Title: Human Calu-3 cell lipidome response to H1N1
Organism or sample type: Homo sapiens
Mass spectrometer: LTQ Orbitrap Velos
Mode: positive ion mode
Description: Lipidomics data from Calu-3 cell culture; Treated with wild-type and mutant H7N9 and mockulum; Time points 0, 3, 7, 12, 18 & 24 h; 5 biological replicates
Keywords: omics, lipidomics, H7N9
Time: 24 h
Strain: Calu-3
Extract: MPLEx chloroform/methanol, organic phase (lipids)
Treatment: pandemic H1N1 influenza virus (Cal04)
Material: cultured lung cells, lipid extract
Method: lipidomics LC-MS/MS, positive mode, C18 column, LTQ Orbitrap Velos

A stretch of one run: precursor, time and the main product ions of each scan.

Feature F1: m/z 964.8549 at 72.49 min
619.676 (100), 947.927 (89), 681.679 (41), 679.624 (23), 707.631 (20), 625.589 (15), 682.720 (13), 653.580 (12), 617.680 (11), 947.116 (7), 597.524 (6), 599.563 (6), 609.655 (6), 683.642 (6), 311.259 (5), 626.596 (5), 654.612 (5), 637.618 (4), 709.649 (4), 691.706 (4), 651.629 (4), 708.782 (4), 627.685 (4), 677.621 (4), 929.959 (3), 680.604 (3), 665.616 (3), 600.545 (3), 705.668 (3), 655.557 (3), 598.534 (3), 635.744 (2), 663.640 (2), 684.667 (2), 662.772 (2), 710.705 (2)

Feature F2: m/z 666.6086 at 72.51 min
644.889 (100), 473.930 (34), 512.433 (24), 361.405 (20), 417.291 (20), 610.995 (20), 477.483 (20), 414.886 (18), 353.256 (15)

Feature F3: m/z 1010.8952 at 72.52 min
711.618 (100), 713.634 (89), 601.510 (75), 95.084 (72), 109.100 (49), 121.099 (39), 135.115 (33), 629.541 (31), 123.115 (29), 685.603 (27), 97.100 (26), 627.525 (26), 683.586 (24), 265.249 (24), 149.130 (22), 687.618 (20), 263.233 (19), 107.084 (18), 93.069 (16), 137.130 (16), 603.526 (14), 111.115 (13), 133.099 (12), 163.146 (11), 375.357 (11), 339.284 (10), 247.238 (10), 119.084 (9), 161.130 (8), 657.571 (8), 151.146 (8), 147.115 (8), 349.341 (8), 599.493 (8), 91.053 (8), 175.145 (8)

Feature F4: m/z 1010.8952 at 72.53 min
993.924 (100), 711.647 (47), 713.705 (21), 601.548 (18), 683.681 (10), 687.591 (10), 629.666 (10), 685.617 (10), 976.036 (10), 627.536 (9), 992.944 (8), 657.732 (6), 599.562 (4), 603.532 (4), 688.674 (3), 992.067 (3), 737.752 (3), 715.781 (3), 663.673 (2), 662.739 (2), 994.833 (2), 631.652 (2), 661.677 (2), 689.750 (2), 655.554 (2), 659.675 (2), 709.685 (2), 605.619 (1), 712.473 (1), 980.422 (1), 684.620 (1)

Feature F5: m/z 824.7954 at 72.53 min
806.846 (100), 748.477 (29), 551.627 (21), 567.474 (20), 184.061 (16), 740.554 (16), 685.016 (13), 816.388 (13), 261.277 (12), 436.220 (10), 765.821 (9), 779.485 (8), 570.542 (5)

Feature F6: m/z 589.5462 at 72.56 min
97.100 (100), 95.084 (49), 111.115 (38), 109.100 (34), 121.100 (22), 589.554 (19), 123.115 (14), 135.115 (13), 149.130 (11), 107.084 (10), 263.232 (9), 93.069 (9), 137.130 (8), 163.145 (7), 175.146 (6), 577.482 (6), 125.130 (5), 265.250 (5), 113.130 (5), 151.146 (5), 245.225 (4), 575.385 (4), 518.239 (4), 475.132 (4), 421.250 (4), 112.978 (3), 186.848 (3)

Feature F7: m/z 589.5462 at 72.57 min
307.282 (100), 245.256 (56), 289.269 (44), 321.384 (31), 273.194 (29), 319.270 (28), 571.315 (26), 291.277 (26), 265.230 (22), 253.221 (22), 308.339 (21), 251.204 (20), 309.332 (17), 263.213 (17), 323.269 (16), 179.224 (16), 135.095 (16), 223.259 (15), 177.230 (12), 347.228 (12), 579.819 (11), 324.313 (11), 281.269 (11), 165.203 (10), 123.010 (10), 151.139 (8), 335.346 (8), 237.205 (7), 247.229 (7), 163.141 (7), 349.379 (6), 531.649 (6), 139.073 (6), 127.130 (6), 137.111 (6), 149.172 (6)

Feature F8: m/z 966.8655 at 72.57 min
949.905 (100), 620.652 (22), 621.711 (17), 617.641 (15), 667.629 (8), 948.973 (8), 683.670 (7), 709.701 (5), 681.709 (4), 619.656 (4), 589.648 (4), 684.841 (4), 685.742 (4), 682.717 (4), 639.661 (4), 680.740 (3), 591.551 (3), 708.732 (3), 599.676 (3), 627.511 (3), 626.599 (3), 710.692 (3), 625.668 (3), 655.651 (2), 932.187 (2), 613.628 (2), 948.122 (2), 654.668 (2), 707.596 (2), 611.695 (2), 601.433 (2), 628.439 (2), 951.047 (1), 638.643 (1), 313.239 (1), 618.573 (1)

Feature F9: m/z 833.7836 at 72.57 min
184.070 (100), 185.074 (26), 186.075 (16), 257.244 (10), 97.100 (8), 271.261 (8), 95.084 (3), 577.540 (2), 111.116 (2), 211.817 (2), 187.078 (2), 308.700 (2), 130.826 (2), 236.092 (2), 455.316 (2), 543.727 (1), 302.918 (1), 352.922 (1), 246.876 (1), 187.068 (1)

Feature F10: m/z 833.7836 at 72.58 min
577.558 (100), 563.601 (31), 551.616 (22), 537.555 (15), 565.620 (13), 591.701 (11), 549.554 (8), 523.624 (5), 605.692 (5), 815.758 (4), 183.985 (3), 257.206 (2), 579.705 (2), 521.628 (1), 509.599 (1), 295.228 (1), 481.384 (1), 817.018 (1), 648.007 (1), 535.507 (1)

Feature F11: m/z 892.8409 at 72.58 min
184.071 (100), 95.084 (57), 97.100 (27), 437.957 (21), 185.183 (20), 253.121 (19), 711.674 (19), 746.766 (19), 402.014 (18), 434.232 (17), 518.653 (17), 118.943 (17), 283.084 (16), 149.133 (16), 158.019 (16), 264.300 (16), 94.880 (15)

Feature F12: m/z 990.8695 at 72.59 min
398.991 (100), 708.594 (46), 624.502 (36), 710.589 (35), 688.598 (26), 314.898 (26), 686.603 (25), 758.383 (24), 507.492 (23), 587.101 (22), 131.083 (22), 115.082 (22), 602.497 (21), 398.358 (21), 435.132 (21), 281.716 (20), 97.100 (19), 94.108 (19), 135.000 (19), 122.076 (18)

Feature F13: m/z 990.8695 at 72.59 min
707.727 (100), 709.781 (60), 623.545 (52), 708.617 (43), 624.594 (40), 651.591 (38), 973.930 (26), 710.649 (25), 625.566 (19), 683.735 (15), 734.695 (14), 733.677 (13), 681.550 (12), 705.783 (11), 652.642 (11), 682.568 (11), 711.756 (11), 679.672 (10), 735.927 (8), 706.707 (8), 597.692 (8), 680.597 (8), 627.595 (8), 934.161 (7), 645.600 (6), 626.881 (6), 653.674 (6), 688.638 (6), 954.749 (5), 687.811 (5), 604.069 (5)

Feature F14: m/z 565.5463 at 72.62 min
565.551 (100), 309.278 (44), 281.311 (41), 253.300 (17), 155.125 (15), 291.298 (13), 297.314 (13), 169.111 (11), 141.145 (10), 113.145 (8), 137.147 (8), 127.116 (8), 282.303 (6), 263.313 (5), 546.617 (5), 239.245 (4), 151.046 (4), 290.325 (3), 257.318 (3), 241.217 (3), 548.238 (3), 169.846 (3), 505.192 (3), 149.027 (3), 252.137 (3), 140.176 (3), 238.240 (2), 489.706 (2), 264.284 (2), 123.058 (2), 547.509 (2), 455.143 (2), 333.176 (2), 139.155 (2), 193.247 (2), 125.130 (2)

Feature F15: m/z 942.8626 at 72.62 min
184.070 (100), 95.084 (76), 135.115 (48), 109.100 (36), 121.100 (36), 660.598 (31), 111.115 (30), 97.100 (30), 149.131 (27), 374.310 (26), 365.396 (26), 152.887 (25), 124.885 (24), 409.921 (23), 273.766 (23), 333.656 (22), 134.851 (20)

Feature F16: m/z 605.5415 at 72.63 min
95.084 (100), 109.100 (62), 97.100 (50), 121.100 (34), 135.115 (28), 123.115 (27), 111.115 (20), 93.069 (17), 107.084 (14), 149.130 (14), 605.541 (10), 137.131 (9), 265.249 (5), 151.146 (5), 247.239 (4), 163.146 (4), 96.088 (3), 99.079 (3), 111.079 (3), 165.161 (3), 97.064 (2), 91.053 (2), 179.176 (2), 122.103 (2), 293.278 (2), 98.104 (2), 136.118 (2), 153.125 (2), 125.130 (2), 110.103 (2), 177.162 (2), 125.094 (2), 113.095 (2), 139.110 (2), 275.268 (2), 191.176 (1)

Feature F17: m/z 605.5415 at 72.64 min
265.264 (100), 293.279 (100), 267.228 (52), 349.361 (40), 321.335 (39), 239.226 (36), 531.503 (26), 266.240 (25), 247.262 (21), 275.268 (20), 135.145 (17), 165.127 (12), 151.081 (11), 149.112 (11), 549.653 (10), 294.271 (10), 313.295 (10), 137.077 (10), 323.332 (9), 331.358 (9), 532.553 (9), 322.215 (8), 209.143 (7), 223.252 (7), 177.121 (6), 191.155 (6), 319.139 (6), 179.183 (5), 586.881 (5), 261.217 (5), 249.214 (5), 163.108 (5), 248.171 (4), 341.379 (4), 136.068 (4), 342.354 (4)

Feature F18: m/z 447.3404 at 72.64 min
289.142 (100), 429.386 (81), 141.023 (66), 430.032 (41), 431.226 (29), 307.216 (28), 259.078 (23), 139.037 (22), 356.434 (22), 149.190 (20), 150.143 (20), 387.479 (20), 346.928 (7), 310.183 (7)

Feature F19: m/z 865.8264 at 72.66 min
566.608 (100), 848.691 (58), 464.400 (56), 592.589 (54), 578.661 (45), 564.718 (44), 535.568 (38), 794.954 (34), 623.742 (32), 847.840 (29), 478.440 (29), 790.649 (28), 552.786 (26), 625.529 (24), 808.891 (24), 849.489 (23), 713.361 (21), 583.483 (20), 537.567 (18), 665.718 (18), 533.518 (18), 353.252 (18), 580.570 (17), 805.732 (13), 689.625 (13), 571.689 (13), 807.827 (13), 579.473 (12), 611.722 (11), 610.616 (11), 791.708 (11), 609.584 (11), 553.740 (9), 461.776 (9), 619.768 (9), 590.546 (8)

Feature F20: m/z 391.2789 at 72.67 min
373.276 (100), 350.321 (34), 374.001 (32), 285.315 (26), 303.275 (21), 309.357 (15), 331.320 (13), 185.129 (12), 286.071 (11), 167.091 (7), 294.322 (5)

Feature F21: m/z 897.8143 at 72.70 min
315.264 (100), 203.177 (32), 897.803 (27), 184.071 (22), 297.254 (21), 217.192 (20), 565.547 (20), 371.290 (11), 95.084 (10), 109.100 (9), 133.100 (8), 641.576 (8), 313.269 (7), 121.100 (7), 627.525 (6), 189.161 (6), 119.084 (6), 287.270 (6), 231.207 (6), 123.115 (5), 135.115 (5), 655.556 (5), 613.546 (5), 341.301 (4), 97.100 (4), 215.176 (4), 131.084 (4), 147.115 (4), 159.114 (4), 161.131 (4), 389.301 (3), 175.145 (3), 213.161 (3), 287.231 (3), 185.074 (3), 317.278 (3)

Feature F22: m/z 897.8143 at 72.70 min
565.575 (100), 641.610 (44), 613.550 (22), 629.597 (21), 657.565 (17), 879.814 (15), 655.620 (13), 627.584 (13), 315.223 (13), 297.197 (4), 371.291 (4), 615.630 (4), 537.664 (3), 566.301 (3), 563.636 (2), 880.786 (2), 593.684 (2), 373.320 (2), 313.344 (2), 591.620 (1), 659.656 (1), 599.613 (1), 203.152 (1), 658.268 (1), 567.612 (1), 557.472 (1), 559.623 (1), 585.708 (1)

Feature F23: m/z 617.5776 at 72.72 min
97.100 (100), 111.115 (51), 95.084 (31), 109.100 (24), 125.131 (11), 123.115 (11), 135.115 (10), 121.100 (10), 149.130 (6), 293.280 (5), 107.084 (5), 137.131 (5), 93.069 (4), 163.146 (3), 151.146 (3), 307.296 (3), 265.249 (3), 351.320 (3), 177.161 (2), 247.238 (2), 275.269 (2), 165.162 (2), 323.290 (2), 139.110 (2), 191.176 (2), 289.285 (1), 97.064 (1), 179.177 (1), 219.207 (1), 139.145 (1)

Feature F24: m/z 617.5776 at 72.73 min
307.326 (100), 335.299 (54), 289.259 (38), 317.383 (37), 349.379 (18), 599.643 (16), 351.331 (15), 135.060 (15), 163.093 (15), 191.197 (14), 149.130 (13), 151.179 (13), 193.250 (13), 177.220 (12), 363.433 (12), 137.105 (10), 205.232 (8), 207.196 (8), 219.203 (8), 233.293 (7), 293.282 (7), 247.171 (7), 345.324 (7), 165.117 (6), 321.340 (5), 323.341 (5), 251.190 (5), 223.265 (4), 334.157 (4), 265.271 (4), 295.293 (3), 169.043 (3), 275.273 (3), 277.299 (3), 523.717 (3), 419.430 (3)

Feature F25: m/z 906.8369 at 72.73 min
184.071 (100), 607.555 (30), 605.541 (29), 633.572 (19), 95.084 (15), 577.510 (12), 109.100 (10), 123.115 (7), 579.524 (7), 606.545 (6), 97.100 (6), 635.589 (6), 121.100 (5), 521.447 (5), 265.250 (5), 135.115 (4), 661.602 (4), 549.478 (4), 124.999 (3), 493.416 (3), 632.555 (3), 149.131 (3), 604.527 (3), 111.115 (2), 663.621 (2), 239.233 (2), 137.131 (2), 247.237 (2), 906.838 (2), 717.679 (2), 125.130 (2), 313.268 (2), 163.147 (1), 689.620 (1), 701.735 (1), 875.115 (1)

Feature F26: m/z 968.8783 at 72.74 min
184.071 (100), 600.498 (26), 95.084 (20), 632.121 (19), 123.115 (19), 599.491 (17), 121.099 (17), 109.099 (16), 391.708 (15), 620.876 (14), 865.943 (14), 268.255 (14), 950.921 (13), 751.739 (13), 161.033 (13), 392.443 (13), 843.118 (13), 112.032 (12), 616.641 (12), 810.055 (12)

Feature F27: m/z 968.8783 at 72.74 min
952.001 (100), 951.090 (44), 600.628 (15), 950.045 (15), 711.755 (14), 621.703 (12), 620.789 (12), 685.728 (10), 684.754 (10), 683.696 (9), 686.768 (7), 619.778 (7), 687.779 (6), 912.128 (6), 647.730 (6), 667.747 (5), 613.630 (5), 826.857 (5), 599.599 (5), 640.673 (5), 612.555 (5), 934.000 (4), 601.708 (4), 525.620 (4), 629.552 (4), 708.895 (4), 925.928 (3), 852.366 (3), 682.571 (3), 688.571 (3), 690.644 (3), 609.698 (3), 345.678 (3), 796.035 (3), 912.944 (3), 910.123 (3)

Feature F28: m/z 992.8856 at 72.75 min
975.042 (100), 975.981 (85), 709.590 (56), 625.551 (52), 932.660 (42), 973.990 (38), 710.638 (32), 635.136 (30), 711.763 (29), 937.015 (28), 707.713 (25), 936.217 (23), 624.457 (23), 627.558 (22), 964.941 (21), 645.690 (19), 883.531 (17), 688.645 (17), 914.404 (16), 788.841 (16), 661.722 (16), 848.921 (16), 735.767 (16), 934.946 (15), 424.454 (15), 918.526 (13), 790.331 (13), 650.558 (13), 915.560 (13), 739.823 (12), 949.867 (12), 940.309 (12), 697.789 (12), 820.480 (11), 682.567 (11), 816.983 (11)

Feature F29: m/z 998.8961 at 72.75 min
95.084 (100), 109.100 (69), 121.099 (51), 135.115 (42), 97.100 (40), 123.115 (36), 93.069 (24), 107.084 (24), 149.130 (21), 699.618 (21), 111.115 (17), 265.248 (14), 137.130 (13), 701.632 (13), 601.511 (12), 163.146 (12), 151.146 (9), 247.239 (8), 685.602 (8), 263.233 (8), 133.099 (7), 91.053 (7), 161.130 (7), 105.068 (7), 615.524 (7), 147.115 (7), 119.084 (6), 175.146 (6), 165.161 (5), 177.162 (5), 153.125 (5), 617.544 (5), 100.111 (5), 363.356 (5), 713.634 (4), 339.285 (4)

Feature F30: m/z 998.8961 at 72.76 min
699.765 (100), 980.102 (77), 982.028 (70), 601.584 (68), 981.332 (67), 617.685 (33), 685.622 (31), 701.677 (27), 675.710 (25), 589.671 (20), 633.680 (20), 603.641 (20), 954.947 (14), 745.683 (14), 964.062 (13), 671.713 (11), 788.659 (10), 658.751 (10), 953.895 (9), 549.494 (9), 962.648 (9), 693.622 (9), 799.967 (9), 535.562 (8), 668.642 (8), 729.774 (8), 966.166 (8), 747.623 (8), 687.818 (8), 875.482 (8), 898.052 (7), 631.700 (7), 629.729 (7), 938.890 (7), 923.060 (7), 810.751 (7)

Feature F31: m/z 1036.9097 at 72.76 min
687.618 (100), 95.084 (77), 653.540 (64), 737.633 (61), 109.100 (54), 121.100 (45), 135.115 (38), 97.100 (36), 119.084 (32), 105.069 (30), 315.264 (29), 123.115 (29), 133.099 (28), 93.069 (27), 131.084 (27), 91.053 (27), 203.177 (26), 349.342 (23), 107.084 (23), 339.284 (20), 625.508 (20), 265.249 (20), 117.068 (19), 147.115 (19), 297.254 (19), 735.617 (19), 145.099 (18), 149.130 (18), 691.644 (17), 111.115 (17), 713.634 (17), 655.554 (16), 690.638 (15), 161.130 (15), 137.131 (14), 715.652 (14)

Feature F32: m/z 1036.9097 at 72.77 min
1019.877 (100), 687.655 (27), 653.584 (17), 737.653 (17), 690.716 (14), 691.727 (12), 715.698 (10), 735.716 (7), 689.782 (7), 625.669 (6), 713.599 (5), 627.449 (4), 1001.986 (4), 1020.556 (4), 655.617 (3), 739.729 (3), 763.769 (3), 685.746 (2), 711.690 (2), 311.198 (2), 1018.140 (2), 683.637 (2), 980.030 (2), 765.766 (2), 709.751 (2), 650.619 (1), 909.972 (1), 736.853 (1), 681.629 (1), 339.367 (1), 313.323 (1), 661.718 (1), 1008.206 (1), 371.292 (1)

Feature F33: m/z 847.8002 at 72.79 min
184.070 (100), 285.274 (72), 257.244 (53), 97.100 (44), 111.115 (28), 109.100 (16), 95.084 (12), 125.131 (11), 185.074 (10), 591.567 (9), 579.522 (8), 797.672 (6), 377.969 (6), 563.527 (5), 642.668 (5), 167.916 (5), 176.225 (5), 286.242 (4), 545.900 (4), 181.836 (4), 134.828 (4)

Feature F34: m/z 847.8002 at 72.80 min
591.733 (100), 563.596 (35), 565.652 (26), 537.580 (16), 579.534 (16), 619.817 (5), 509.669 (5), 829.956 (4), 830.736 (4), 605.842 (4), 577.683 (3), 531.780 (3), 342.080 (3), 829.228 (3), 313.357 (3), 808.718 (3), 832.577 (3), 647.727 (3), 564.441 (2), 177.139 (2), 701.937 (2), 495.510 (2), 507.504 (2), 811.975 (1)

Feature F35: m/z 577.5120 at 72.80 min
95.084 (100), 109.100 (66), 577.510 (61), 97.100 (41), 121.100 (36), 135.115 (33), 123.115 (30), 265.249 (20), 149.130 (16), 111.115 (16), 93.069 (11), 239.233 (11), 137.131 (11), 107.084 (10), 247.238 (9), 151.146 (7), 163.146 (7), 165.162 (6), 111.079 (4), 221.223 (3), 153.125 (3), 125.131 (3), 139.110 (3), 99.079 (2), 179.177 (2), 113.095 (1), 139.146 (1), 177.161 (1), 127.110 (1), 91.053 (1), 97.064 (1), 313.268 (1), 167.142 (1), 99.116 (1)

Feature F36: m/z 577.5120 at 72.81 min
265.244 (100), 239.196 (36), 321.342 (24), 503.616 (21), 313.315 (21), 247.302 (17), 221.208 (8), 150.982 (7), 165.134 (6), 135.127 (6), 266.274 (6), 137.167 (5), 163.177 (5), 297.313 (5), 341.360 (5), 121.146 (4), 181.034 (3), 211.260 (3), 542.709 (2), 520.587 (2), 295.282 (2), 169.178 (2), 123.163 (2), 267.277 (2), 205.238 (2), 307.366 (2), 559.794 (2), 335.357 (2), 264.284 (2), 233.103 (2), 309.273 (2)

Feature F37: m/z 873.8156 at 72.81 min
184.070 (100), 97.100 (40), 95.084 (25), 111.115 (16), 109.100 (14), 121.100 (12), 135.115 (11), 185.074 (11), 257.244 (8), 149.130 (7), 123.115 (7), 124.998 (5), 107.084 (5), 125.131 (4), 93.068 (4), 177.162 (4), 111.079 (3), 139.109 (3), 137.130 (3), 163.145 (3), 167.140 (2), 97.064 (2), 153.124 (2), 247.240 (2), 103.074 (2), 285.274 (2), 181.156 (2), 265.250 (2), 125.094 (2), 191.178 (2), 115.074 (2), 678.641 (2), 205.191 (1), 381.048 (1), 94.067 (1), 729.687 (1)

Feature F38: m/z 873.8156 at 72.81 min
617.629 (100), 591.630 (70), 563.609 (57), 605.674 (16), 589.601 (16), 631.646 (13), 577.600 (8), 645.732 (7), 619.697 (6), 603.550 (5), 349.385 (5), 856.027 (3), 321.328 (3), 535.642 (3), 537.677 (2), 281.206 (2), 599.729 (2), 549.493 (2), 307.331 (2), 799.858 (2), 618.564 (1), 529.642 (1), 561.675 (1), 293.249 (1)

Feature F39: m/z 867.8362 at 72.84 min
850.906 (100), 849.679 (58), 585.621 (47), 593.840 (41), 594.775 (40), 538.655 (23), 555.699 (22), 611.803 (22), 566.587 (20), 580.534 (19), 807.802 (17), 808.556 (15), 537.543 (14), 559.306 (14), 793.961 (13), 825.109 (13), 810.290 (12), 765.616 (12), 510.561 (11), 832.611 (9), 473.378 (9), 610.845 (9), 383.335 (8), 773.507 (8), 755.047 (8), 578.532 (8), 551.524 (7), 583.673 (7), 480.120 (7), 545.690 (7), 513.078 (6), 563.621 (6), 579.742 (6), 747.892 (6), 539.456 (6), 515.365 (5)

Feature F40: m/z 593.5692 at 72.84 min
97.100 (100), 95.084 (49), 111.116 (38), 593.569 (35), 109.100 (32), 98.103 (28), 121.100 (17), 135.115 (14), 112.118 (14), 123.115 (12), 110.103 (12), 125.131 (11), 266.252 (10), 265.248 (8), 122.103 (8), 96.088 (8), 113.131 (7), 314.894 (6), 99.116 (6), 136.119 (5), 137.128 (5), 107.084 (5), 275.276 (5), 353.334 (4), 384.195 (4), 120.128 (4), 156.826 (4), 154.141 (4), 330.386 (4), 398.978 (4), 485.079 (4)
